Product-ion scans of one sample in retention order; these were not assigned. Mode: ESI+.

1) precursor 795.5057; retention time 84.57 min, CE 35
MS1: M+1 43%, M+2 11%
385.2835 162
411.3361 128
415.4116 91
441.3829 84
459.3998 494
486.4860 106
487.3967 95
489.8130 91
498.4169 112
499.5993 87
534.4516 96
535.4727 111
551.4687 414
552.4171 828
553.4199 826
565.6395 195
580.2571 143
599.9948 120
620.0206 231
622.4052 235
623.6194 170
649.4138 155
660.3969 111
664.7993 85
681.5220 112
693.3864 98
710.6161 263
716.4288 186
737.4205 96
748.2172 84
750.4047 205
751.6071 117
763.7327 241
768.3149 89
776.5589 150
777.6405 999

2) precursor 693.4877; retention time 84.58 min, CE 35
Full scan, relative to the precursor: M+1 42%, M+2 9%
239.1887 60
321.3695 78
330.3127 64
337.3513 43
343.2553 46
347.3070 307
348.4252 47
365.4496 42
379.2357 62
428.4794 42
433.2473 49
451.4623 999
452.3531 557
464.4207 105
500.2986 54
501.7761 80
521.1056 54
536.6635 62
578.7860 73
606.7052 59
609.4995 154
610.8113 58
620.5531 92
621.6412 41
631.8430 49
639.2510 64
648.2902 44
649.8979 205
658.3475 40
662.7978 48
666.5176 84
675.5406 377
676.6453 355
677.7990 97
679.1562 131
680.5214 90

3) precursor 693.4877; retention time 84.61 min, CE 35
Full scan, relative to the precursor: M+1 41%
237.2012 29
303.3577 30
345.2404 26
347.3871 146
365.1730 48
415.4018 28
437.3975 79
450.4266 83
451.4072 999
474.0507 38
491.4980 31
501.2305 27
508.6606 28
509.3501 79
521.5416 37
545.3591 35
547.6464 28
555.3691 31
561.7376 28
565.5511 27
589.6002 29
595.4541 55
604.7806 31
608.9826 30
613.6185 29
619.5656 83
633.6360 63
644.6683 28
646.4199 28
647.4167 34
649.3653 99
661.2919 64
663.5923 27
665.3301 55
674.5721 139
675.5995 303

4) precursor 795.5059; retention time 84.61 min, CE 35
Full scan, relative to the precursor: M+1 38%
353.2182 62
365.1858 80
387.2750 56
392.3067 62
411.1865 131
427.4340 110
437.2328 68
456.3795 75
459.3531 75
488.5491 91
499.4889 57
519.7842 56
550.1805 61
551.2838 63
552.5934 146
553.5036 152
555.4761 88
577.0786 80
582.3027 66
607.9272 62
610.9200 79
615.5872 71
640.0789 93
665.3586 71
677.4850 90
679.3058 63
694.0615 57
716.6681 60
726.4090 88
735.3206 95
737.6390 118
749.4791 134
751.5964 59
759.5014 150
763.6945 117
777.6069 999

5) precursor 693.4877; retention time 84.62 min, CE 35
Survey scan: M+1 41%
240.2950 28
293.1604 29
345.7191 47
367.3073 32
399.1335 30
451.3765 999
452.4540 343
487.2787 36
509.8052 47
525.7136 55
562.4948 33
565.5189 34
591.4529 28
592.4391 38
595.7098 139
596.8376 45
607.5481 30
609.4973 96
610.4514 31
627.3388 39
628.8439 44
631.5126 65
633.1235 72
634.4491 29
647.3726 69
648.5929 41
649.8140 128
650.7670 57
661.5845 62
662.4761 89
663.5012 39
667.1812 39
675.5931 263
676.5211 240
677.4625 27
685.6898 66

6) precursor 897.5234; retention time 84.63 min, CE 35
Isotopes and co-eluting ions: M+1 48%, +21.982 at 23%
303.1348 229
337.1667 255
338.3563 229
413.2043 343
427.2958 352
456.8815 272
472.3597 266
532.9343 215
547.6271 423
573.0650 308
585.5186 266
587.5135 572
590.3849 553
595.7841 215
624.8741 424
657.0350 453
669.7029 237
677.5099 252
678.8566 237
680.0028 363
693.4643 430
704.7841 237
722.9232 251
738.8879 409
749.4053 588
759.6647 301
765.8497 381
777.6880 230
793.7191 301
808.9700 207
820.7017 308
832.6373 381
839.9037 294
864.6524 476
878.5036 987
879.5592 999

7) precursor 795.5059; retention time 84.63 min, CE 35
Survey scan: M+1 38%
293.3216 131
297.7126 102
312.8642 124
331.3895 90
357.2460 111
384.3494 102
394.2563 107
409.0353 110
411.3979 420
426.3990 100
441.1878 144
449.1957 232
450.4419 115
459.2870 165
464.4619 136
474.8051 136
509.3041 130
514.5496 133
552.1984 198
553.5170 999
554.7217 116
581.2983 207
588.0847 130
589.5368 96
590.2972 127
620.8572 108
622.6681 378
680.3328 158
693.9504 229
696.8086 119
723.1701 101
750.5004 186
759.7762 113
777.8209 784
778.5720 398
789.5701 153

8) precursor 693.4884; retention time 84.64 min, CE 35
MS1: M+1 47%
307.2659 108
333.2612 97
347.3364 305
360.3584 103
374.4341 101
406.4797 109
451.5510 751
484.6884 133
487.2746 217
488.1689 126
514.5267 96
522.7181 105
524.6243 120
526.5789 141
542.4080 106
554.7068 117
557.6291 120
558.7515 115
562.7841 205
580.6478 148
582.5536 135
593.0137 156
595.7529 180
598.5166 123
617.9275 115
622.2794 103
649.4689 599
650.7357 120
651.3890 153
658.7165 137
661.8017 162
662.5721 136
663.5391 161
675.6003 999
676.7837 780
677.6999 211

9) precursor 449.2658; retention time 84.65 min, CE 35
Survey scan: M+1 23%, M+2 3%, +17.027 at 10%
169.0555 63
245.1981 61
263.3274 52
337.3232 999
338.3753 230
376.4062 34
384.8756 23
412.3588 31
431.1741 358
432.2278 86
441.5088 31

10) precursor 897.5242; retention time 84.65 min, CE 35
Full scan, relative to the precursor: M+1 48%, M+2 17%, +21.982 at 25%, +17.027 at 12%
335.0721 121
385.2827 180
387.2824 130
427.4343 239
428.8521 181
445.3684 121
448.9069 121
489.5579 210
552.4503 138
556.6345 201
561.5966 168
606.0966 185
623.6343 117
627.8962 117
646.0193 416
673.5549 126
683.2770 437
685.3445 130
689.9395 138
735.8947 325
737.5649 192
748.4333 126
758.9166 136
764.0367 130
765.3845 121
766.8237 200
794.5471 120
823.2348 148
829.0521 140
850.7555 128
853.1008 233
861.5134 242
865.2361 384
876.4048 130
879.0378 999
879.6802 413

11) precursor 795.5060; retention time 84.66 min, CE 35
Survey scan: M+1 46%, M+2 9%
237.1337 127
286.3193 112
287.2906 110
299.2215 151
311.3029 103
388.3787 183
394.2495 124
411.0377 262
412.0550 243
424.3156 131
435.3767 133
449.2728 100
451.4001 174
507.8321 96
530.6548 124
552.4816 281
553.3635 202
554.7493 234
565.8867 264
568.4804 207
576.1766 176
579.3064 355
586.7020 140
587.4969 120
615.0222 90
657.4731 133
690.4694 123
697.6913 93
716.0292 154
736.1053 215
750.4763 250
751.3859 203
765.9283 163
768.0753 114
777.5886 999
778.5693 983

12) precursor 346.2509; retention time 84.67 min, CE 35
118.9621 24
121.0378 54
135.0718 51
147.0838 42
148.0252 59
149.0997 217
160.9966 188
162.1030 225
163.0629 707
165.1382 38
174.2043 22
175.1015 191
177.0384 74
186.9262 22
189.0481 285
190.0386 252
191.1678 22
194.0905 26
195.1775 53
203.1567 23
206.0813 64
207.0712 337
208.0993 350
209.0941 236
231.1750 26
233.2652 65
269.2029 53
273.3326 21
275.2071 65
287.2803 803
301.3333 155
311.3297 22
328.2266 123
329.3169 999

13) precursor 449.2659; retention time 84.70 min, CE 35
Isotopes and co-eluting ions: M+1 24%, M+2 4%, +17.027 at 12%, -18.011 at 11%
130.9733 25
169.0856 84
187.0425 27
245.2611 43
246.2978 20
263.2787 80
301.2312 26
303.3148 26
337.3479 999
338.4091 471
375.3858 32
376.3801 60
385.2754 125
386.1788 23
389.3586 21
391.2439 30
403.2813 23
412.4337 96
418.2910 31
431.2518 434
432.2596 191
441.1735 78

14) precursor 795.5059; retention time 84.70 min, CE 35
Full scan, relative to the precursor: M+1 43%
238.8596 105
333.2603 166
371.1480 123
393.4452 173
411.4150 999
459.1623 225
460.3000 158
485.9336 147
497.4586 256
503.6152 165
515.7662 123
517.9018 98
521.4207 145
533.4283 255
546.8638 181
553.2529 198
554.5247 101
568.4491 117
576.4030 154
617.8845 263
622.6304 713
640.7309 132
676.1735 180
677.8917 252
682.0594 121
686.4359 106
698.5872 165
725.5964 114
733.3245 122
750.7655 181
763.6982 162
764.7818 221
774.0054 392
777.9224 462
778.6535 951
779.4222 171

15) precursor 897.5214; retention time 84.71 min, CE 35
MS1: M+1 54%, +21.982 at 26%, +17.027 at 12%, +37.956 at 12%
301.0001 240
368.4314 181
395.2283 289
421.2007 350
436.4736 223
437.2391 359
451.4745 188
460.3694 169
494.4034 738
499.2774 221
554.5189 251
557.4860 338
567.1655 422
569.3761 169
579.5607 180
581.2603 272
641.3388 166
682.3113 311
694.7432 205
695.7532 296
703.2642 244
706.4897 175
725.0912 343
744.4102 198
751.5997 224
767.8433 512
825.7244 229
834.8231 195
835.9087 384
837.9238 366
839.5650 165
861.6799 331
865.9161 331
875.9788 263
879.7480 999
880.6395 399

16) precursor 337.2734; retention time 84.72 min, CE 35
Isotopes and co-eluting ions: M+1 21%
104.9960 290
107.0313 319
109.0189 481
111.0955 132
119.0633 341
121.1293 621
123.0748 359
125.1456 86
131.1016 84
133.0479 492
135.0578 418
137.1284 288
139.1419 77
145.1892 104
147.0402 531
149.1110 398
150.1259 80
151.0948 202
161.0624 605
162.0891 121
163.1250 450
164.1731 96
165.0840 152
167.2002 76
175.1028 500
176.1640 103
177.1546 160
178.9551 159
189.1264 287
193.2139 80
203.1605 143
207.1314 81
245.2581 769
263.2800 999
264.3040 297
319.2931 221

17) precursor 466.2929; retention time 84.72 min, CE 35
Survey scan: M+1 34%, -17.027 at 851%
165.9311 79
179.1643 301
193.2021 75
202.9531 71
230.7409 80
248.1866 123
264.9462 83
291.2830 115
319.2717 208
320.2797 190
340.3302 74
345.3453 86
347.3935 113
351.3646 78
392.4073 87
397.2649 148
398.2948 72
405.3983 215
407.4402 98
408.3554 115
410.4600 107
419.0475 177
420.3994 107
427.1522 119
429.3512 523
430.2594 479
431.2809 200
433.1878 96
434.3022 107
435.4360 104
437.3728 528
438.4444 316
447.3180 557
448.3956 841
449.1411 999
457.2420 216

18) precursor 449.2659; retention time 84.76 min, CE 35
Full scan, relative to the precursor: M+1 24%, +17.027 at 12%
169.0805 77
245.2712 32
263.2704 62
337.3041 999
338.3612 191
376.2588 49
385.3475 36
412.3377 55
431.1883 367
432.2335 92

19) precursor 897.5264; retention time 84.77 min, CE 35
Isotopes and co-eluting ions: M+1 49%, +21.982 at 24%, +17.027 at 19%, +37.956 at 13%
313.1917 405
343.3471 128
411.3120 143
524.3958 174
533.3345 128
571.3484 249
586.5854 309
588.2034 256
599.1967 152
617.5101 128
621.7659 183
629.4255 134
640.1867 414
651.4322 244
668.0512 176
669.6902 177
729.5365 176
734.9383 303
750.4373 424
757.5856 191
767.2820 554
768.8608 999
769.6796 180
775.3100 195
790.0321 146
794.5378 134
813.2882 231
818.2326 170
821.7891 249
830.4686 215
853.7916 236
854.6744 377
865.6568 303
878.7249 917
879.8397 827
880.7694 548

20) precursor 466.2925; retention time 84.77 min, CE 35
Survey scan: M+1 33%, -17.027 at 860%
153.1860 88
179.1060 142
180.0892 76
286.9858 88
291.3158 123
319.2138 301
320.3009 224
337.4191 133
347.1897 113
361.3796 104
397.2693 170
398.2257 120
400.0038 120
401.1810 91
404.7294 99
405.3925 168
406.3403 235
407.4980 139
408.4931 96
416.3745 94
419.0717 88
420.0934 101
421.2558 92
427.3316 276
429.1949 778
430.2115 637
431.2641 128
433.3216 163
434.4956 126
437.2486 478
438.3797 321
447.3434 499
448.3951 484
449.1537 999
456.3617 100
457.7485 83

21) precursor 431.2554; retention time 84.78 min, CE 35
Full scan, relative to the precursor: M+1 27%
169.0522 744
187.0038 55
189.0298 32
211.0693 22
245.1569 377
263.3250 999
277.2362 67
286.8715 22
289.3058 23
318.9780 105
321.0380 156
333.0747 24
343.2324 32
349.1773 21
371.2476 49
385.1928 264
386.7668 37
395.4874 33
403.3448 71
412.4220 102
413.3174 144

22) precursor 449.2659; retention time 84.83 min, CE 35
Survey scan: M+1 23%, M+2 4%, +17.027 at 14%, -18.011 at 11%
169.0520 68
245.3101 47
337.3487 999
430.4977 44
431.2890 337

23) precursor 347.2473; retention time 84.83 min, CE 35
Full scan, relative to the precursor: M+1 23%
121.1290 62
134.9544 71
147.0332 57
148.0102 95
149.0439 227
160.9951 205
162.0713 215
163.0524 736
164.0964 53
165.0368 54
173.0099 30
175.1093 190
176.9483 105
187.1355 30
188.0721 39
189.0880 276
190.0620 295
191.0802 42
195.1344 130
203.0606 45
206.0445 30
207.0894 452
208.0545 491
209.1303 345
233.2357 98
245.2112 120
246.1768 53
269.1790 51
275.2542 101
286.1072 209
287.2314 999
288.2736 50
301.2994 131
328.2957 71
329.2906 996
330.3635 62

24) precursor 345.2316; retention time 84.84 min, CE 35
161.0829 66
163.1999 53
173.0270 107
175.1029 65
177.1310 47
187.2018 226
189.0499 59
195.1965 127
201.1312 151
205.0836 32
206.2024 33
207.0792 311
215.1762 91
221.1226 82
229.1258 96
231.2325 96
233.1587 43
235.1656 90
243.2130 51
244.2725 32
245.1837 396
246.2219 80
247.1955 160
257.1052 53
261.2339 86
267.2852 52
271.2189 49
273.2802 113
281.1829 32
283.2468 34
284.3273 44
285.2628 999
299.3011 72
309.3292 108
326.3992 48
327.3216 422

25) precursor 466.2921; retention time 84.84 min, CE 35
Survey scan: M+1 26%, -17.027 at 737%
179.0432 163
251.1833 76
265.2134 84
291.3412 134
311.0644 70
313.1641 67
319.3238 162
320.2505 202
337.3111 201
347.2579 172
371.4237 75
377.8181 62
389.2362 80
391.3545 177
400.3874 139
401.3004 76
403.3422 64
404.3806 86
405.3873 120
407.3743 101
415.2370 73
416.2954 68
419.4304 83
420.4800 75
424.3463 75
425.1223 112
429.2493 553
430.2393 284
431.1215 95
433.6703 71
437.3541 489
438.3484 236
447.3512 551
448.3971 610
449.0515 999
456.6725 147

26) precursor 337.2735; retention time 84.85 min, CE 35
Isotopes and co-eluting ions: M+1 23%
105.0854 259
106.9647 346
109.0010 517
109.9942 63
111.0091 130
119.0159 331
121.0397 569
121.9865 63
123.0372 369
125.1133 71
131.0626 71
133.0335 486
135.0449 513
136.1614 60
137.0656 176
147.0428 479
148.1434 74
149.0616 418
150.0865 64
151.1208 221
161.0657 563
163.1773 423
165.1185 132
167.1322 60
173.0128 61
175.1068 537
176.1696 113
177.2034 205
181.0571 86
189.1223 280
203.2165 101
245.2054 751
246.2614 201
263.2313 999
264.2425 319
319.2859 277

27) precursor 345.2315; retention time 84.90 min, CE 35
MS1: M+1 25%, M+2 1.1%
149.1125 38
161.1546 60
163.0997 62
173.1220 102
175.1464 36
177.0722 42
187.1601 230
189.1430 71
195.1535 105
201.0828 150
203.2144 25
205.0942 24
207.1559 292
215.1939 48
221.1136 89
229.1027 90
231.1715 72
233.1100 33
235.2212 117
243.1848 61
245.1174 344
246.1638 79
247.1550 162
249.2280 29
257.3098 54
261.2628 49
267.2457 34
271.2994 40
273.2219 142
283.3485 27
285.2029 999
286.2859 24
299.3159 101
303.3618 28
309.2846 85
327.3446 374

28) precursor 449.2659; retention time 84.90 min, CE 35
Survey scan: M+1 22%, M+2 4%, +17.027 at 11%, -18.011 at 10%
168.9432 78
245.2322 59
263.2881 49
337.3087 999
431.1318 410

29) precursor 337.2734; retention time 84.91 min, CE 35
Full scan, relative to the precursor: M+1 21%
97.0194 99
104.9914 236
106.9475 384
109.0198 477
111.0711 103
119.0788 229
121.0107 466
123.1278 384
131.1000 115
133.0131 445
135.0938 390
137.0575 193
139.0369 75
145.1641 76
147.0111 570
149.1544 430
151.0643 112
153.0245 73
159.1118 61
161.0863 447
163.1629 414
165.1465 128
167.1322 72
175.1351 562
177.1589 172
179.1397 108
181.2108 109
187.1785 68
189.1978 308
193.2322 60
221.2016 60
245.2960 977
261.2699 63
263.2990 999
307.3558 69
319.3178 453

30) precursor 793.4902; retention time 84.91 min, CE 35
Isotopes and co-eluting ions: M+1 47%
261.0233 60
403.0668 53
405.4449 43
447.2938 54
457.4420 47
469.3188 87
519.7921 207
533.5253 88
535.4958 53
550.6682 51
551.6808 212
559.4059 59
563.3582 45
607.7099 47
613.3340 109
630.3198 78
631.8898 46
637.3187 49
665.5917 53
675.6771 97
679.5864 72
691.4761 59
703.6053 50
705.6141 88
719.3741 87
731.6695 192
733.3359 62
739.7479 43
743.8573 69
747.3979 59
749.4667 108
761.7283 82
766.2781 69
774.7781 233
775.7065 999
784.7302 98

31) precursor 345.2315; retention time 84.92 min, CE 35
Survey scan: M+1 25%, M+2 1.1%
161.0504 78
163.0412 83
173.0734 140
175.1601 77
177.0558 55
187.1740 304
188.1173 67
189.1128 71
195.1550 117
199.1927 47
201.0667 196
202.1522 46
207.0485 351
208.1871 97
215.1830 87
221.0922 87
229.1759 103
231.2565 83
233.2310 45
235.1567 97
243.1991 74
244.2976 41
245.1178 363
246.1416 177
247.1660 199
257.0974 43
261.0862 63
271.1693 49
273.2410 128
274.2867 42
285.2217 999
286.2873 300
299.1893 94
309.2997 67
327.2638 379
328.3448 147

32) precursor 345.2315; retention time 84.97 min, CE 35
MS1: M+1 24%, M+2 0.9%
135.0553 27
149.0304 26
161.0176 60
163.0576 47
173.0665 140
175.0113 54
177.0013 44
187.1464 282
189.1389 58
195.0725 100
201.1133 137
205.1877 31
207.1811 305
215.1678 80
221.2092 95
229.1084 99
231.1207 73
233.1407 42
235.1496 105
243.2654 72
245.1255 333
246.1931 91
247.1378 153
249.1060 25
257.3012 55
261.1804 51
267.3193 43
271.2117 37
273.2495 134
283.2427 34
285.2294 999
286.3131 33
299.3600 71
303.3573 34
309.3149 99
327.2375 350

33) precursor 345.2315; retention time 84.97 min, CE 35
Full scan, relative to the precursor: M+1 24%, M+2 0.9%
161.1488 76
163.0976 61
173.0782 140
175.0679 67
177.0628 61
187.0610 325
188.1854 54
189.1036 72
195.1084 133
201.1159 151
203.1316 43
205.1052 44
207.1060 365
208.0754 45
215.1367 73
221.0801 97
229.1338 88
231.2332 94
233.1161 44
235.1912 105
243.2483 77
245.1146 357
246.1824 181
247.1794 210
248.1499 46
257.3184 45
261.2254 67
271.2136 45
273.2409 140
274.2539 53
285.2449 999
286.3226 337
299.2168 65
309.2584 82
327.2736 376
328.3566 153

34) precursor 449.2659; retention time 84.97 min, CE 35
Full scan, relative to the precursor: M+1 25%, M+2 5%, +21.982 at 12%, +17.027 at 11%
169.0481 66
263.2810 56
337.3121 999
431.1288 454

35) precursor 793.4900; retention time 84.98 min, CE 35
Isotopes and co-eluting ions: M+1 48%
339.1396 87
355.4293 77
389.2501 70
409.2244 78
446.1721 86
461.5228 75
465.1790 68
469.8394 93
471.1838 187
483.1522 103
511.3339 93
551.5787 304
555.1088 80
575.6623 92
579.4512 126
595.4294 177
605.8963 73
617.8747 104
620.4943 75
625.5895 77
637.3226 132
645.3669 87
652.5684 91
663.1923 83
673.3917 80
674.4678 88
675.7230 77
681.2371 110
687.5578 116
734.2618 135
756.8027 163
757.6834 82
760.4029 90
763.7200 83
775.0223 256
775.7568 999

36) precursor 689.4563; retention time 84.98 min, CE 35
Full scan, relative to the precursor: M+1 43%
196.0746 82
287.1982 118
319.3972 215
339.3390 72
370.4043 87
383.2160 75
395.4144 72
411.7931 84
419.2448 102
427.0344 119
485.3457 125
487.4420 105
494.8395 163
495.6709 999
497.3174 89
507.3500 454
517.1400 139
517.9422 80
521.1563 101
530.7939 123
537.0712 124
567.3314 71
575.7938 124
577.3472 77
608.4818 77
615.8688 75
627.3967 209
629.0799 122
645.1673 133
645.7852 210
650.2160 82
653.0254 244
670.6205 318
671.3372 487
672.0606 161
679.9695 84

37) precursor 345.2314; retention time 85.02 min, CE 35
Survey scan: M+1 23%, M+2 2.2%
161.1221 61
163.0926 58
173.0261 155
175.1178 56
177.1122 68
187.1094 317
188.0740 54
189.1283 91
195.0804 135
199.1804 37
201.0811 171
207.0488 391
208.1957 60
215.0986 83
221.1272 101
229.1743 103
231.2329 79
233.1178 37
235.0366 107
243.1757 79
245.1252 444
246.1803 176
247.2049 211
257.3215 40
261.1780 65
267.2570 45
273.2751 129
274.2954 42
285.2280 999
286.2130 296
299.2997 77
300.3696 39
303.2788 41
309.2422 89
327.3211 342
328.2286 146

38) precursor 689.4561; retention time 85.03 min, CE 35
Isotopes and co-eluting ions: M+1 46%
212.9719 61
280.1307 82
295.1142 95
334.2074 90
337.1841 122
341.1947 65
343.3546 86
345.2494 337
384.1767 101
410.0209 133
437.4620 81
439.6906 78
461.3598 85
472.8234 129
485.7895 167
495.4065 999
496.0935 62
507.1656 197
521.6246 162
534.5634 157
535.2368 73
542.9333 66
573.1863 92
583.5116 74
589.8331 64
593.5440 71
603.0973 120
605.4362 81
615.4341 163
624.7660 170
628.6771 296
645.0771 60
657.0927 60
657.7315 104
670.9432 256
671.6043 565

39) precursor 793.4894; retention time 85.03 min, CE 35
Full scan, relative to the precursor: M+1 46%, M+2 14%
359.4097 73
377.3501 47
395.4159 43
407.1728 56
428.9577 51
435.4846 103
450.3215 64
461.4095 44
463.2194 46
473.3168 45
520.6332 47
521.5357 61
523.6391 74
535.1165 77
539.4471 42
551.5691 72
571.6110 50
583.0354 58
592.0119 42
593.6099 116
595.5143 63
618.5734 82
620.8814 123
645.5681 70
663.3939 92
667.6749 82
681.7055 151
691.5186 72
708.0225 76
717.7429 63
728.6849 44
733.5704 45
739.5143 71
765.2456 101
774.3449 75
775.7248 999

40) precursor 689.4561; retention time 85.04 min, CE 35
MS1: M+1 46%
207.1912 57
221.1393 69
273.2685 36
310.7700 37
335.3504 67
340.3388 70
345.3374 315
361.1180 113
423.3812 77
445.4139 55
468.4741 48
487.2409 54
495.4871 999
496.6068 123
508.4472 75
509.6958 108
517.8337 126
518.7578 78
532.5359 52
537.9606 70
547.6682 57
554.3226 66
561.6138 47
573.4941 47
589.2104 56
596.0632 83
609.1646 60
613.0363 150
631.2949 45
645.1837 59
654.2918 120
654.9921 65
659.1808 79
671.7136 341
672.4387 344
673.7077 61

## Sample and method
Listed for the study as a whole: Petroselinum crispum, blank sample
Mass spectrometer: LTQ-FT (Thermo Fisher Scientific)
Sample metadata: organism: Petroselinum crispum; tissue: root; cultivar: Paramount; treatment: cultivation shelf grown, 15N labeled
Project: LC-MS analysis of parsley
